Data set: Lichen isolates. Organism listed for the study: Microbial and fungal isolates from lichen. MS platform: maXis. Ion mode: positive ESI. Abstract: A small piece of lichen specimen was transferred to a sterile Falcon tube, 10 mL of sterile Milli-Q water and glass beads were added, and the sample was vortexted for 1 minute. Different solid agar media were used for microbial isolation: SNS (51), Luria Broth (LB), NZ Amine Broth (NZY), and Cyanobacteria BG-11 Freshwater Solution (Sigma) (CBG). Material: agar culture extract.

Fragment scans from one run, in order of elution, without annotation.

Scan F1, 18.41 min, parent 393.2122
peak_mz = 123.9458,129.9917,147.0704,158.9646,171.1156,171.9732,214.0217,214.1499,215.1734,226.9480,250.1681,256.9821,277.0088,355.1815,356.6722,375.3285,391.2963,393.2088
Rel. Int. = 6,6,5,7,5,6,6,7,6,15,7,7,6,7,6,5,6,100

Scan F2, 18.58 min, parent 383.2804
peak_mz = 130.1594,174.1145,186.9923,195.1550,214.7965,216.9077,226.1857,237.9489,249.9599,294.9832,325.7349,348.7621,362.1541,366.4163,383.2781
Rel. Int. = 6,7,9,8,6,7,6,7,7,7,7,7,7,7,100

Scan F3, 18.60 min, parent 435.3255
peak_mz = 137.0909,149.0244,150.0929,158.9693,226.9526,301.2127,320.8749,323.1393,339.3400,351.1674,357.3585,359.3679,371.2208,372.9369,390.1349,432.2729,433.2643,435.3239
Rel. Int. = 8,6,10,8,10,13,8,6,9,7,12,7,8,7,7,8,10,100

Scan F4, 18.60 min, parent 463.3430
peak_mz = 135.1149,158.9668,170.8706,198.1298,255.1662,265.1959,385.3457,394.2043,399.2172,405.3808,414.2610,414.9460,416.8374,418.9735,436.2920,449.3000,461.2910,463.3372
Rel. Int. = 7,6,6,6,9,8,6,6,7,6,7,6,8,6,8,6,9,100

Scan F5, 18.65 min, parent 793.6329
peak_mz = 136.1136,178.1180,217.1067,220.1624,221.1726,222.1788,236.1602,248.1690,250.1774,266.1714,294.1712,295.1740,362.3042,408.3062,409.3094,410.2982,791.5391,791.7176
Rel. Int. = 19,16,19,20,94,17,21,21,67,35,25,20,17,100,29,21,22,29

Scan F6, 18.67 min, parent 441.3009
peak_mz = 126.1357,173.0764,231.0915,302.2198,315.1534,315.2316,316.2822,318.2888,344.0172,354.6977,367.9882,371.1640,391.9776,421.3521,438.4118,439.3582,439.4080,441.2949
Rel. Int. = 3,4,4,5,3,6,4,4,4,4,4,4,4,8,5,8,5,100

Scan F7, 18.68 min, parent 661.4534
peak_mz = 103.9656,167.0678,176.1324,215.2025,217.0694,217.1056,245.2251,262.9024,273.1202,278.1767,281.9731,301.2104,322.1460,432.0048,519.7953,628.4385,644.6122,661.4495
Rel. Int. = 10,10,10,10,10,33,12,10,12,12,10,10,10,10,10,10,11,100

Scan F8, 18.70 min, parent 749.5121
peak_mz = 232.9834,261.1370,278.1727,319.2057,327.2316,332.2263,340.2920,343.2355,379.2447,437.1856,442.3128,468.8956,469.3569,591.3087,685.6567,706.1274,724.1384,737.0388
Rel. Int. = 65,66,66,74,63,66,63,66,69,100,79,65,69,65,72,71,71,68

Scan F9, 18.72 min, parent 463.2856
peak_mz = 158.9686,161.0263,207.7955,226.9527,249.1708,321.2925,350.0012,355.2163,381.0991,391.4099,393.2074,394.2186,397.2276,430.7766,447.3577,461.0497,461.2946,463.2797
Rel. Int. = 7,4,4,4,6,4,6,5,4,8,4,5,4,4,4,4,4,100

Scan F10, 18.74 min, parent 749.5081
peak_mz = 197.9785,217.1128,223.0921,268.9973,270.9890,291.9213,300.9740,301.2111,305.2438,308.2102,329.1886,337.1372,377.9966,441.2964,716.9880,746.4796,747.4370,749.4990
Rel. Int. = 11,9,10,10,11,10,10,11,10,12,10,10,11,11,9,11,11,100

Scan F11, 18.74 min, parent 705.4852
peak_mz = 129.9891,173.0969,224.0116,226.9503,289.2140,308.9199,363.9374,421.3273,430.9095,431.9233,436.9156,437.1786,454.8604,469.9206,561.9121,572.9254,703.0561,705.4761
Rel. Int. = 11,9,10,23,8,7,7,10,20,8,7,12,8,10,8,11,8,100

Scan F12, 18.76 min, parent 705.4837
peak_mz = 158.9651,197.9701,226.9492,249.1140,362.9184,371.1648,372.2645,430.9083,431.9583,437.1877,437.2236,522.0883,539.9982,568.8453,605.4112,657.4232,703.4988,705.4765
Rel. Int. = 15,13,13,9,22,7,9,30,8,12,8,7,8,8,9,9,10,100

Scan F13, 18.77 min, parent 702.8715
peak_mz = 125.9701,158.9629,226.9490,266.1811,300.9749,336.9253,362.9245,387.9128,430.9174,467.8133,498.9054,521.7609,564.8506,567.8963,579.2552,624.3027,695.7975,701.1260
Rel. Int. = 27,29,88,35,27,31,44,27,100,27,64,31,26,25,26,28,28,29

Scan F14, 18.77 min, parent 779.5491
peak_mz = 136.1115,158.9617,184.0806,264.0552,301.1978,306.8979,330.2295,339.2565,349.2230,359.2923,362.9156,405.9219,498.3614,503.3457,636.9980,646.8362,705.6868,779.5407
Rel. Int. = 10,9,9,10,10,9,10,10,9,10,9,10,11,9,10,10,9,100

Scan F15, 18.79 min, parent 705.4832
peak_mz = 118.1258,129.9846,158.9627,191.1355,226.9503,265.9604,278.1820,293.1707,362.9319,384.6505,430.9127,442.3240,452.1395,498.8936,498.9570,535.3554,659.4866,705.4748
Rel. Int. = 7,7,7,7,13,11,8,8,19,7,24,8,7,17,7,7,11,100

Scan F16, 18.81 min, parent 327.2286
peak_mz = 96.1135,167.1085,173.2095,181.1542,185.1595,211.9703,234.2238,257.0132,261.1348,284.1690,292.9593,303.2545,325.1286,325.1600,325.2031,325.2390,325.2666,327.2274
Rel. Int. = 6,6,5,6,8,6,6,7,7,7,7,6,6,7,7,5,11,100

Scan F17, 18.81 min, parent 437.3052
peak_mz = 80.1151,111.9231,121.1254,134.1057,166.9850,193.1107,217.1060,300.9609,301.2199,327.2198,339.3516,341.3491,357.3567,373.1673,376.0217,393.8307,398.2034,435.2529
Rel. Int. = 61,67,62,62,74,62,63,62,57,62,99,62,100,68,61,72,58,57

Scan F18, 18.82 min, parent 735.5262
peak_mz = 78.0056,176.9914,221.1165,226.9554,313.0967,320.2689,323.1784,325.2067,327.2251,414.2404,419.0913,441.3020,463.1997,487.9171,579.4512,606.3661,733.4612,735.5176
Rel. Int. = 11,8,9,9,8,8,8,8,8,9,10,12,11,9,8,8,10,100

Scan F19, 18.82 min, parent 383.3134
peak_mz = 107.1099,107.9685,165.1588,239.0644,240.9360,247.0699,251.0906,266.2654,305.1185,320.2190,321.3133,327.2270,342.1586,368.9806,381.0557,381.2539,381.2850,383.3129
Rel. Int. = 8,7,8,8,7,7,8,8,11,8,7,8,9,8,8,10,7,100

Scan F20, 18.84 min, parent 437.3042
peak_mz = 155.9275,189.0227,217.1026,218.1082,221.1493,222.1152,312.1116,331.1779,336.0091,371.1518,375.2544,388.6738,413.8277,418.7943,421.3557,429.0677,435.3529,437.3003
Rel. Int. = 40,43,33,37,30,39,37,35,29,32,30,31,31,29,44,29,29,100

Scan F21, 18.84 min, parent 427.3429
peak_mz = 154.1877,159.9923,183.9268,239.2000,290.9531,309.1895,311.8655,322.1383,327.2332,385.1827,385.2324,403.8195,413.1882,425.2555,425.3319
Rel. Int. = 68,82,63,63,100,75,82,79,54,57,66,70,64,54,71

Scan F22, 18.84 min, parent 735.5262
peak_mz = 130.9918,148.8446,158.9567,173.0839,217.1041,323.0999,327.2267,335.6917,441.2448,442.2864,451.3105,585.3250,635.1108,649.3749,693.6364,731.5753,733.5258,735.5208
Rel. Int. = 6,6,5,5,10,5,10,5,5,9,5,6,5,5,6,5,11,100

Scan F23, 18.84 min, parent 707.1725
peak_mz = 147.1159,172.1217,173.0734,195.0935,207.0214,217.1028,251.1255,279.1123,292.1936,293.1367,365.1562,449.3000,531.3978,698.2254,703.4717,705.4757,705.5885,707.1694
Rel. Int. = 9,11,9,11,8,9,11,9,9,13,10,13,9,10,12,75,9,100

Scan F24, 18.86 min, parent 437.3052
peak_mz = 173.0813,283.2775,301.2892,315.1438,339.2639,339.3317,357.3634,369.0421,371.1620,372.1656,395.2463,411.3495,420.3271,421.3600,422.3573,427.7041,435.3305,437.3041
Rel. Int. = 9,10,17,11,12,14,11,11,10,10,10,12,12,14,9,9,12,100

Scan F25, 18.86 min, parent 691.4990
peak_mz = 116.0561,137.1352,144.9824,224.0236,273.1558,275.0505,297.0583,354.2302,369.3709,385.2295,392.2409,399.1933,441.2824,503.1582,589.6822,677.6526,689.5074,691.4961
Rel. Int. = 5,6,5,6,7,5,6,10,6,5,6,5,6,5,6,5,23,100

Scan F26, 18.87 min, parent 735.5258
peak_mz = 100.8756,139.1234,146.1182,217.0795,265.1463,317.2097,321.1888,327.2245,328.2415,362.9422,441.2845,453.2405,562.3559,598.4773,667.1753,700.4290,732.5734,732.7362
Rel. Int. = 87,60,61,64,79,61,61,94,61,67,100,62,62,61,85,64,74,81

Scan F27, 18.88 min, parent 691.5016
peak_mz = 214.1525,243.8057,244.1632,327.2339,335.2291,389.2512,442.2984,531.9031,542.2072,549.4761,636.3861,688.6264,689.2125,689.3663,689.5002,689.5660,689.9674,691.4957
Rel. Int. = 4,4,4,7,4,4,5,4,5,4,4,5,4,6,20,4,4,100

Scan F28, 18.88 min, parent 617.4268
peak_mz = 115.8976,159.9119,173.0736,239.1787,261.2493,276.7931,425.2261,463.2068,565.4523,582.8253,601.4761,613.8802,614.4149,614.8954,615.1324,615.4757,615.5693,617.4222
Rel. Int. = 7,8,7,7,7,8,8,9,8,9,10,8,7,9,12,12,8,100

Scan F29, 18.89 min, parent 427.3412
peak_mz = 90.0541,144.0948,203.1765,225.9554,261.1528,299.2340,316.1793,327.2290,328.2256,334.2168,343.2203,356.0031,385.2299,387.2981,424.2974,425.2220,425.2761,427.3391
Rel. Int. = 10,10,9,8,9,9,9,10,9,9,9,10,27,10,10,9,9,100

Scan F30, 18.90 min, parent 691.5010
peak_mz = 158.9647,217.1062,218.1117,278.1728,410.2573,413.2014,422.8906,501.3932,533.0108,550.4910,622.3566,626.9330,642.2247,671.5958,688.5016,689.3308,689.4974,691.4978
Rel. Int. = 5,5,3,3,3,3,3,3,3,5,3,3,3,3,4,3,11,100

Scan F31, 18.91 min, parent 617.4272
peak_mz = 173.0922,226.9558,234.0724,243.9926,333.1194,351.1832,361.9807,434.7521,460.4823,467.8189,480.1813,584.3841,613.8848,614.3651,614.8807,615.3514,615.4275,617.4257
Rel. Int. = 5,5,5,5,5,6,5,6,5,5,5,5,6,6,7,5,7,100

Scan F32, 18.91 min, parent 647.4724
peak_mz = 213.0068,213.1056,217.1021,225.1935,271.0356,294.9361,344.1359,360.0634,396.0867,441.2941,448.0154,607.2717,608.2551,609.2422,644.4409,644.7390,645.4997,647.4680
Rel. Int. = 6,8,13,7,8,6,7,6,7,6,6,6,21,9,8,7,16,100

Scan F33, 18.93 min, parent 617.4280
peak_mz = 173.0764,250.0139,261.0984,305.1578,331.2330,411.7623,421.2590,465.7977,529.4052,538.1142,555.1779,580.3206,613.3948,613.9195,615.1263,615.1579,615.5461,617.4232
Rel. Int. = 11,6,6,6,6,7,7,6,6,7,6,6,8,6,12,12,10,100

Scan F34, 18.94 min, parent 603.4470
peak_mz = 173.0776,176.9787,181.9459,184.9814,189.0177,195.1384,254.0615,324.1211,415.2794,431.4839,455.3415,465.2119,471.2043,525.0134,588.4857,601.3994,601.4736,603.4407
Rel. Int. = 7,7,6,6,7,7,7,7,6,6,8,11,6,8,7,7,10,100

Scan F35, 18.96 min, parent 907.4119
peak_mz = 153.1018,226.9523,242.9262,271.0442,282.1389,294.9367,362.9322,377.2417,397.4406,430.9096,485.3041,498.8966,608.2703,614.2375,616.2366,631.2455,770.8456,907.4037
Rel. Int. = 12,42,12,11,18,13,14,12,11,18,11,10,11,13,10,11,19,100

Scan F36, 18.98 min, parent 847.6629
peak_mz = 179.0628,226.9477,265.9634,373.8481,427.2872,430.9163,435.3216,436.3266,437.1817,437.3310,441.2972,453.3312,454.3369,483.3688,634.8846,702.8658,844.5999,847.6546
Rel. Int. = 4,8,5,5,6,5,100,42,5,16,14,27,10,5,4,4,4,16

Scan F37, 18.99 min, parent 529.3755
peak_mz = 71.9390,226.9514,228.9627,233.0799,318.9737,351.1372,360.9578,362.9154,438.3144,458.4457,463.3537,464.9032,483.3600,507.9866,526.3408,527.0111,527.3261,529.3716
Rel. Int. = 9,20,14,11,10,10,9,11,11,10,10,9,10,9,13,10,11,100

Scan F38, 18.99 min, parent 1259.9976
peak_mz = 158.9717,192.1990,286.8999,321.3490,435.3198,436.3219,437.3306,441.2947,442.3011,453.3318,454.3350,486.4148,645.4951,830.6543,847.6587,848.6542,849.6640,1051.3567
Rel. Int. = 4,5,4,4,100,46,10,15,6,22,9,4,4,5,39,28,13,5

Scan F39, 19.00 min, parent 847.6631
peak_mz = 226.9543,307.1355,362.9200,372.8798,385.2368,401.9464,427.4948,430.9016,431.3553,435.3228,436.3240,437.3273,441.2979,453.3340,455.3484,657.5059,845.6432,847.6568
Rel. Int. = 9,5,5,4,5,4,4,5,6,100,34,10,16,21,6,4,7,14

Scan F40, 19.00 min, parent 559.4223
peak_mz = 118.1195,122.0980,207.0675,268.2899,287.8588,352.8893,356.9351,420.8828,435.0380,451.2434,470.9662,487.9358,525.3474,540.3969,554.8209,557.3601,557.5058,559.4172
Rel. Int. = 2,2,3,2,2,3,3,2,3,3,3,2,2,3,2,2,2,100

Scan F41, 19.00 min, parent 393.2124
peak_mz = 155.0888,158.9821,249.1176,253.1485,255.1665,265.7044,294.9118,321.1642,323.1290,328.2293,329.2361,343.1246,390.2439,391.2588,393.2068
Rel. Int. = 6,5,6,6,7,6,9,8,6,6,5,7,6,4,100

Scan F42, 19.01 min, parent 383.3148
peak_mz = 115.9513,125.0784,148.0494,153.0876,167.0214,202.1962,208.7550,227.0338,257.3170,339.1031,341.2506,366.7749,377.1581,377.7845,381.2936,381.3636,383.3122
Rel. Int. = 5,6,6,6,9,6,5,6,6,6,8,5,6,6,12,5,100

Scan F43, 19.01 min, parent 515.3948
peak_mz = 107.9688,178.9939,226.9527,243.9414,281.2215,299.1446,422.3050,433.9883,443.9587,450.2980,451.3211,456.3269,465.0029,488.8243,503.0295,505.8009,506.0695,515.3906
Rel. Int. = 4,4,4,4,4,7,4,4,4,4,10,4,5,5,4,4,5,100

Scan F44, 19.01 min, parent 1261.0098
peak_mz = 143.1122,226.9507,278.0762,435.3225,435.9309,436.3236,437.3326,441.2935,447.2695,453.3396,454.3305,455.2561,498.8866,847.6630,848.5512,848.6708,849.6614,901.3480
Rel. Int. = 9,20,8,100,8,47,10,43,8,30,12,8,8,35,8,48,13,10

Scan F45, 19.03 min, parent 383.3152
peak_mz = 152.0767,181.1086,196.8317,227.0662,253.7846,264.0516,281.9019,287.1290,315.9308,325.1598,330.8080,342.3830,344.1198,364.1523,369.1485,377.9652,381.2575,383.3131
Rel. Int. = 6,7,7,6,11,7,9,7,7,8,6,9,6,8,9,6,7,100

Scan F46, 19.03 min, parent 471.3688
peak_mz = 127.1140,190.0225,226.9475,230.9606,265.9569,275.9421,313.1810,330.9891,337.1316,384.4470,388.3084,409.4095,422.3406,433.3033,467.2704,468.7559,469.3303,471.3637
Rel. Int. = 5,6,5,6,9,7,6,5,6,7,7,5,5,6,6,5,8,100

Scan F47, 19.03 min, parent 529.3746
peak_mz = 97.1013,158.9681,185.0240,226.9482,390.1225,390.2286,392.1299,427.2508,455.3482,463.2196,486.9677,496.3367,517.2692,526.3151,526.8599,527.3214,527.3668,529.3699
Rel. Int. = 6,6,6,8,5,5,6,5,7,6,5,6,6,6,7,5,5,100

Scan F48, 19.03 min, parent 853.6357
peak_mz = 107.9643,129.9889,160.1003,203.1817,217.1038,226.9478,237.9730,309.9875,316.1537,359.1259,433.4026,440.1620,441.2949,442.2968,443.2929,656.5908,783.8696,808.9932
Rel. Int. = 7,7,6,7,7,22,7,7,10,7,7,7,100,38,7,7,7,7

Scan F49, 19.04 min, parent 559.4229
peak_mz = 199.1306,226.9489,281.9416,284.2355,334.1754,382.3497,408.3021,416.9580,421.3057,428.8808,481.8024,494.2939,499.2578,527.7000,543.7215,556.4592,557.4611,559.4150
Rel. Int. = 1,1,1,1,1,2,1,1,1,1,1,1,1,1,1,2,3,100

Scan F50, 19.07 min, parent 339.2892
peak_mz = 164.0937,204.9813,239.1779,245.2241,253.1063,270.9753,275.1258,278.1614,300.1565,337.1374,337.2023,339.2850
Rel. Int. = 5,4,4,5,6,4,5,5,4,11,6,100

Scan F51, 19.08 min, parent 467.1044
peak_mz = 148.9365,151.9956,266.1546,325.1380,330.3373,331.0974,338.6988,353.0825,355.1912,360.9761,415.1842,421.0773,425.1385,448.2365,456.1084,465.3723,465.5120,467.0981
Rel. Int. = 9,10,7,8,9,7,9,9,8,8,8,8,9,8,8,11,9,100

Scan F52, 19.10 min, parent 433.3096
peak_mz = 158.9626,160.9680,167.0289,226.9496,239.0954,294.9324,296.0027,300.9680,310.3770,320.8652,322.1347,352.2722,369.2179,375.0192,390.1230,392.2882,431.2464,433.3062
Rel. Int. = 18,5,6,22,5,5,4,6,4,5,4,4,5,4,4,4,6,100

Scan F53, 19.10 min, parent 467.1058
peak_mz = 188.1044,226.9566,265.2565,265.9568,267.1530,305.0110,317.6671,335.3928,366.7591,370.4006,374.8111,387.8071,407.7509,443.1156,464.3544,465.2318,465.3697,467.1024
Rel. Int. = 8,13,6,6,8,7,6,6,6,7,7,6,6,7,7,10,7,100

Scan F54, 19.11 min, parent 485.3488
peak_mz = 128.9496,179.9696,251.9841,299.6849,302.1950,333.7836,353.2391,439.3418,441.2966,442.1232,442.2982,443.3010,443.3963,453.2702,472.9242,482.2857,482.8025,483.3648
Rel. Int. = 20,25,18,22,26,22,47,20,100,18,49,32,19,22,21,44,21,21

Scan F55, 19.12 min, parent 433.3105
peak_mz = 79.9923,102.9755,117.9875,129.9711,155.8356,158.9626,189.1953,226.9533,227.9703,244.9039,278.3184,284.8812,315.3022,339.3375,419.6993,430.3427,431.2782,433.3065
Rel. Int. = 3,3,3,3,4,7,3,29,3,4,3,3,3,3,3,3,3,100

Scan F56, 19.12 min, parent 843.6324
peak_mz = 226.9480,362.9236,433.3071,433.4875,434.3102,435.3126,441.2933,451.3209,452.3188,553.4057,843.6235
Rel. Int. = 8,4,100,3,33,8,4,15,7,3,14

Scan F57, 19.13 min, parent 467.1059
peak_mz = 109.0717,173.0840,231.1427,265.9598,282.8457,315.1961,352.0484,400.2839,406.4759,419.3772,431.3095,432.1160,458.9963,460.0843,464.4491,465.2986,465.3847,467.1047
Rel. Int. = 5,3,3,7,4,4,4,3,4,5,4,3,4,4,4,6,6,100

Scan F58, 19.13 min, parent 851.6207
peak_mz = 226.9553,265.9704,343.3272,353.2407,363.9214,433.3065,434.3124,436.3122,441.0737,441.2960,442.3037,443.2987,465.2173,566.8633,579.2845,676.8970,847.5712,847.7914
Rel. Int. = 11,4,5,4,4,21,8,4,4,100,33,9,4,4,4,4,4,4

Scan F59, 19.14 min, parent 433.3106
peak_mz = 133.0983,137.0817,172.1087,226.9516,243.1442,268.9977,301.0822,322.1457,349.1899,357.3500,364.2519,366.9691,370.9527,381.3362,389.4161,431.2848,431.7768,433.3042
Rel. Int. = 4,5,4,35,5,4,5,4,6,4,4,4,4,4,4,5,4,100

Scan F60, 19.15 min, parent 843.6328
peak_mz = 221.8871,226.9530,232.9345,232.9922,362.9248,431.9340,433.2172,433.3065,434.3088,435.2594,435.3030,451.3222,453.2960,566.8817,571.3694,634.8757,840.6957,843.6267
Rel. Int. = 3,11,3,4,4,4,3,100,36,5,12,16,4,3,3,5,5,14
